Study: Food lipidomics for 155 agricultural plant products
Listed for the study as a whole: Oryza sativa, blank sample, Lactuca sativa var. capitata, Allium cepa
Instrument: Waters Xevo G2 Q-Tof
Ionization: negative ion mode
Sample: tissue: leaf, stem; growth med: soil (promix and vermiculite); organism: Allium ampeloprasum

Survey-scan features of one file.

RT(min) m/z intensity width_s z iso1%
5.64 156.981 2.6e2 2 - -
5.65 320.710 2.9e2 3 - -
5.65 587.473 2.4e2 3 - -
5.66 695.470 6.1e2 5 - -
5.66 827.587 2.8e2 1 - -
5.66 794.615 2.6e2 2 - -
5.66 486.289 2.0e2 2 - -
5.66 764.660 3.2e2 2 - -
5.67 799.621 3.8e2 2 - -
5.67 101.933 2.2e2 2 - -
5.67 682.637 1.9e2 2 - -
5.67 810.571 3.9e2 2 - -
5.67 954.509 3.6e2 3 - -
5.67 1079.741 2.5e2 1 - -
5.67 672.485 2.3e2 4 - -
5.67 876.634 2.1e2 3 - -
5.67 728.637 6.3e2 3 - -
5.67 693.447 3.7e2 1 - -
5.67 764.645 3.1e2 3 - -
5.67 107.025 2.3e2 4 - -
5.68 1029.725 7.3e2 5 1 61
5.68 779.587 4.2e2 3 - -
5.68 485.287 2.6e2 2 - -
5.68 696.618 6.4e2 4 - -
5.69 765.654 4.5e2 3 - -
5.69 686.578 2.7e2 4 - -
5.69 106.040 2.3e2 8 - -
5.69 844.635 4.9e2 2 - -
5.69 697.612 4.8e2 1 - -
5.69 324.717 3.2e2 1 - -
5.70 617.531 5.2e2 3 - -
5.70 887.665 4.8e2 3 - -
5.70 940.553 3.6e2 3 - -
5.70 833.610 3.0e2 8 - -
5.70 606.502 2.6e2 2 - -
5.70 831.633 6.4e2 1 1 48
5.70 195.809 5.2e2 5 - -
5.70 1074.705 2.6e2 4 - -
5.70 219.844 6.3e2 2 - -
5.70 857.615 4.9e2 2 - -
